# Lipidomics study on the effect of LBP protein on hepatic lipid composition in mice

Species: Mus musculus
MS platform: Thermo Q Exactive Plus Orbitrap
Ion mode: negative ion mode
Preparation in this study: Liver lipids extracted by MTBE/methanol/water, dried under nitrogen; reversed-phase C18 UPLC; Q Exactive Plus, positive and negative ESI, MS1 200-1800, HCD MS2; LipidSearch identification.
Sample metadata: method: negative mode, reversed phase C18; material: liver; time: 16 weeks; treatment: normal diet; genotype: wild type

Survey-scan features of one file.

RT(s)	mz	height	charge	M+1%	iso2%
375	718.7865	3.9e4	-	-	-
375	512.8748	3.5e4	-	-	-
375	344.1331	3.5e4	-	-	-
375	216.0173	3.2e4	-	-	-
377	436.8744	1.1e5	-	-	-
377	491.3563	5.1e4	-	-	-
377	215.0636	4.4e4	-	-	-
378	579.3871	7.2e4	-	-	-
378	215.0237	4.6e4	-	-	-
378	722.7899	3.5e4	-	-	-
379	602.4430	2.1e5	1	35	-
379	560.4322	1.2e5	-	-	-
381	885.4850	8.1e4	-	-	-
381	511.8496	3.2e4	-	-	-
382	334.8953	3.7e4	-	-	-
383	624.8651	8.6e4	-	-	-
383	526.8474	4.2e4	-	-	-
385	462.8757	2.2e5	-	-	-
385	650.8644	1.2e5	-	-	-
385	376.9010	5.2e4	-	-	-
385	923.4997	5.0e4	1	59	-
385	969.0121	5.0e4	-	-	-
385	447.9061	4.1e4	-	-	-
385	855.4977	4.0e4	-	-	-
386	634.8209	7.3e4	-	-	-
386	702.8078	5.0e4	-	-	-
386	392.8934	4.1e4	-	-	-
387	505.3294	1.8e5	1	42	-
387	587.2363	1.1e5	1	33	-
387	279.8547	4.4e4	-	-	-
389	556.8773	7.1e4	-	-	-
389	439.8855	6.3e4	-	-	-
389	650.8010	3.7e4	-	-	-
390	368.8866	1.2e5	-	-	-
390	572.8499	8.8e4	-	-	-
390	514.8160	4.4e4	-	-	-
390	224.9975	3.8e4	-	-	-
391	225.9582	3.9e4	-	-	-
391	325.9042	3.4e4	-	-	-
393	550.8604	6.6e4	-	-	-
393	395.9056	4.3e4	-	-	-
393	486.3486	3.5e4	-	-	-
393	203.0079	3.4e4	-	-	-
393	323.9763	3.3e4	-	-	-
394	666.8375	7.2e4	-	-	-
394	650.7977	3.2e4	-	-	-
395	498.8461	6.9e4	-	-	-
397	793.4984	7.5e4	1	75	-
397	501.8570	3.2e4	-	-	-
399	691.4243	1.3e5	1	40	-
399	867.5135	1.3e5	-	-	-
399	609.5180	1.1e5	-	-	-
399	604.4585	1.0e5	-	-	-
399	599.4898	6.7e4	-	-	-
399	854.4920	4.5e4	-	-	-
399	363.9402	3.3e4	-	-	-
399	446.8289	3.2e4	-	-	-
399	470.8691	3.2e4	-	-	-
399	307.8538	3.2e4	-	-	-
401	384.8593	1.1e5	-	-	-
401	316.8727	5.8e4	-	-	-
401	215.0672	4.4e4	-	-	-
402	332.9196	7.5e4	-	-	-
402	308.9139	6.5e4	-	-	-
402	792.7906	3.3e4	-	-	-
402	243.9450	3.2e4	-	-	-
403	306.9663	4.6e4	-	-	-
403	740.7797	3.3e4	-	-	-
405	604.8686	6.3e4	-	-	-
405	672.7931	3.7e4	-	-	-
405	564.9329	3.6e4	-	-	-
406	506.8582	3.9e4	-	-	-
406	492.6138	3.8e4	-	-	-
407	769.4983	1.3e5	1	56	-
407	820.5652	3.7e4	-	-	-
407	1092.2988	3.4e4	-	-	-
409	855.4982	1.6e5	1	52	-
409	574.8466	3.6e4	-	-	-
409	770.7945	3.6e4	-	-	-
410	578.8655	6.6e4	-	-	-
410	583.8810	3.2e4	-	-	-
411	708.8246	5.1e4	-	-	-
411	1090.2995	3.6e4	-	-	-
413	404.9267	4.4e4	-	-	-
414	587.6864	4.1e4	-	-	-
414	238.9168	3.7e4	-	-	-
415	276.7973	1.9e5	-	-	-
415	588.6875	8.5e4	-	-	-
415	494.6142	5.2e4	-	-	-
415	586.6849	4.4e4	-	-	-
415	285.1686	3.2e4	-	-	-
417	618.4741	1.3e5	1	52	-
417	322.9019	1.2e5	-	-	-
417	536.8806	1.1e5	-	-	-
417	588.8212	4.3e4	-	-	-
417	429.8738	3.4e4	-	-	-
417	225.8954	3.3e4	-	-	-
417	786.8380	3.2e4	-	-	-
418	831.4978	2.1e5	1	44	-
418	254.9150	1.7e5	-	-	-
418	294.9513	1.3e5	-	-	-
418	660.8202	7.7e4	-	-	-
418	444.8882	6.3e4	-	-	-
418	830.4921	4.5e4	-	-	-
418	252.7759	3.8e4	-	-	-
418	540.3273	3.3e4	-	-	-
418	472.9138	3.2e4	-	-	-
420	214.9503	4.8e4	-	-	-
422	488.8904	6.3e4	-	-	-
422	803.1915	4.7e4	-	-	-
422	512.8749	4.1e4	-	-	-
422	401.9229	3.7e4	-	-	-
422	469.9096	3.4e4	-	-	-
422	792.7916	3.4e4	-	-	-
423	468.8936	1.3e5	-	-	-
423	618.8478	6.5e4	-	-	-
423	949.4993	5.9e4	-	-	-
423	395.8910	5.9e4	-	-	-
423	404.8794	5.6e4	-	-	-
423	692.8512	5.1e4	-	-	-
423	428.9588	4.8e4	-	-	-
423	536.8191	4.2e4	-	-	-
425	855.4977	1.9e5	1	67	-
425	598.8506	1.2e5	-	-	-
425	331.1740	3.5e4	-	-	-
425	215.9861	3.2e4	-	-	-
426	574.4478	1.6e5	-	-	-
426	640.8374	7.8e4	-	-	-
426	616.4580	7.1e4	-	-	-
426	498.9122	5.1e4	-	-	-
426	327.2519	3.4e4	-	-	-
428	822.5245	9.7e4	1	38	-
428	862.5769	6.2e4	-	-	-
428	492.8953	5.5e4	-	-	-
428	333.9358	4.6e4	-	-	-
428	873.5433	4.0e4	-	-	-
428	203.0079	3.2e4	-	-	-
429	850.5414	1.0e5	-	-	-
429	380.7114	6.2e4	-	-	-
429	704.4465	4.8e4	-	-	-
429	776.8103	4.4e4	-	-	-
431	872.5396	6.8e4	-	-	-
431	724.8684	4.1e4	-	-	-
433	306.9170	1.5e5	-	-	-
433	887.5006	1.4e5	-	-	-
433	510.8783	1.0e5	-	-	-
433	728.8081	4.7e4	-	-	-
433	646.8525	4.3e4	-	-	-
434	530.8628	1.8e5	-	-	-
434	504.8619	9.8e4	-	-	-
434	925.5031	5.2e4	-	-	-
434	316.0340	4.1e4	-	-	-
434	672.8555	3.6e4	-	-	-
434	352.9094	3.4e4	-	-	-
436	780.4777	7.1e4	1	43	-
436	780.8213	3.7e4	-	-	-
436	214.9523	3.5e4	-	-	-
437	618.4740	1.3e5	1	29	-
437	743.4828	4.3e4	-	-	-
437	486.3490	3.5e4	-	-	-
438	922.5551	9.0e4	-	-	-
438	222.9819	4.7e4	-	-	-
438	664.4156	4.6e4	-	-	-
440	1370.7720	2.4e5	1	71	35
441	784.4879	7.0e4	1	70	-
441	526.8647	4.4e4	-	-	-
442	238.9299	1.1e5	-	-	-
442	901.5403	6.8e4	1	57	-
442	214.9923	5.6e4	-	-	-
442	918.5297	5.6e4	-	-	-
442	560.8827	4.1e4	-	-	-
442	808.7649	4.0e4	-	-	-
442	478.8481	3.3e4	-	-	-
444	704.4476	1.1e5	-	-	-
444	335.8888	6.6e4	-	-	-
444	262.7670	3.8e4	-	-	-
445	831.4987	1.1e5	-	-	-
445	869.5138	8.6e4	-	-	-
445	566.8998	4.1e4	-	-	-
445	325.8600	4.0e4	-	-	-
446	402.8823	8.0e4	-	-	-
446	219.8435	4.1e4	-	-	-
446	249.9621	3.7e4	-	-	-
446	821.5309	3.5e4	-	-	-
448	374.9040	1.1e5	-	-	-
448	371.8985	6.1e4	-	-	-
448	1167.6939	6.1e4	-	-	-
448	420.9033	5.2e4	-	-	-
448	240.9266	4.7e4	-	-	-
448	386.8569	4.4e4	-	-	-
448	312.8734	4.1e4	-	-	-
448	412.8494	3.7e4	-	-	-
449	822.5255	2.0e5	1	46	-
449	588.8946	1.7e5	1	12	-
449	1151.6991	1.2e5	1	77	-
449	442.8914	1.2e5	-	-	-
449	540.8177	3.7e4	-	-	-
449	511.8497	3.5e4	-	-	-
449	295.1529	3.3e4	-	-	-
450	795.5140	1.0e5	1	47	-
